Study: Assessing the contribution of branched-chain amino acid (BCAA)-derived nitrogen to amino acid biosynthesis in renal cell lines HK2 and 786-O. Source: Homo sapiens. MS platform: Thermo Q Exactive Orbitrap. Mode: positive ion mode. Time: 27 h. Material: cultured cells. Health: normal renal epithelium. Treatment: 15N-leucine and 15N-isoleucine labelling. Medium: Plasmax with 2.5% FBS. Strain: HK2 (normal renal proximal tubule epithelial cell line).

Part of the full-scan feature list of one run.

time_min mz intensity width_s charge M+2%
11.20 447.159 3.2e5 15 - -
11.20 433.116 2.8e5 10 - -
11.20 377.149 2.7e5 14 - -
11.20 482.403 2.4e5 33 - -
11.20 180.101 1.1e5 21 - -
11.20 444.185 9.2e4 19 - -
11.22 628.229 7.0e5 11 - -
11.22 205.143 4.7e5 188 - -
11.22 252.047 3.4e5 33 - -
11.22 473.137 3.0e5 16 - -
11.22 419.137 2.9e5 9 - -
11.22 361.088 2.8e5 10 - -
11.22 345.104 2.6e5 11 - -
11.22 107.070 2.0e5 9 - -
11.24 449.086 4.6e5 6 - -
11.24 166.026 3.1e5 16 - -
11.24 90.091 3.1e5 34 - -
11.24 403.131 1.1e5 6 - -
11.26 495.118 7.1e5 19 - -
11.26 427.105 6.0e5 16 1 -
11.26 399.131 4.0e5 16 - -
11.26 600.206 2.6e5 8 - -
11.26 578.225 2.4e5 8 - -
11.26 573.096 2.3e5 13 - -
11.29 228.036 6.1e5 21 - -
11.29 184.033 5.2e5 5 - -
11.29 536.163 4.0e5 183 - -
11.29 120.101 3.3e5 5 - -
11.29 184.276 2.7e5 11 - -
11.29 411.102 1.6e5 6 - -
11.31 418.145 9.4e5 14 - -
11.31 184.002 7.6e5 13 - -
11.31 140.010 5.7e5 40 - -
11.31 180.159 2.4e5 15 - -
11.31 280.091 2.3e5 14 - -
11.31 108.080 2.2e5 53 - -
11.31 336.139 2.2e5 8 - -
11.31 183.868 2.1e5 15 - -
11.31 232.094 1.2e5 8 - -
11.31 140.021 9.5e4 16 - -
11.31 143.106 9.2e4 39 - -
11.33 184.055 8.2e5 14 - -
11.33 231.096 8.0e5 14 - -
11.33 184.088 7.8e5 14 - -
11.33 270.147 6.1e5 29 - -
11.33 446.167 5.1e5 25 - -
11.33 388.225 2.5e5 15 - -
11.33 322.153 1.8e5 35 - -
11.35 184.042 5.9e5 13 - -
11.35 86.096 2.5e5 13 - -
11.35 334.000 2.0e5 14 - -
11.35 129.127 1.8e5 8 - -
11.35 311.199 1.8e5 18 - -
11.35 512.414 1.5e5 19 - -
11.35 131.118 1.1e5 13 - -
11.35 167.106 1.1e5 20 - -
11.37 427.153 4.1e5 24 - -
11.37 325.609 3.0e5 9 - -
11.37 268.028 2.3e5 20 - -
11.37 101.107 1.7e5 15 - -
11.37 281.056 1.3e5 27 - -
11.39 173.021 2.7e5 14 - -
11.41 128.953 6.4e5 25 - -
11.41 184.105 5.9e5 16 - -
11.41 232.039 2.7e5 25 - -
11.41 362.008 2.3e5 18 - -
11.41 141.138 1.9e5 5 - -
11.41 310.085 1.6e5 11 - -
11.41 242.126 1.5e5 19 - -
11.41 101.109 1.4e5 11 - -
11.43 610.230 3.0e5 13 - -
11.43 217.069 2.3e5 14 - -
11.43 255.063 1.6e5 10 - -
11.43 164.136 1.4e5 15 - -
11.43 246.078 1.2e5 23 - -
11.45 134.044 4.5e5 11 - -
11.45 234.088 2.3e5 8 - -
11.45 205.081 1.9e5 10 - -
11.45 245.149 1.6e5 11 - -
11.45 241.030 1.4e5 8 - -
11.45 276.118 1.2e5 14 - -
11.47 298.096 3.9e5 23 - -
11.47 424.361 2.0e5 11 - -
11.47 220.169 1.7e5 8 - -
11.47 202.921 1.3e5 10 - -
11.47 193.133 1.1e5 16 - -
11.50 245.060 4.8e5 7 - -
11.50 405.198 1.9e5 15 - -
11.50 105.953 1.5e5 9 - -
11.50 511.095 1.4e5 6 - -
11.50 160.180 1.3e5 35 - -
11.50 320.078 1.3e5 6 - -
11.50 413.265 1.2e5 5 - -
11.50 240.169 9.8e4 10 - -
11.52 275.102 1.1e6 20 - -
11.52 88.075 7.3e5 8 - -
11.52 184.143 6.1e5 20 - -
11.52 112.050 3.8e5 13 - -
11.52 260.052 3.6e5 10 - -
11.52 400.243 1.8e5 59 - -
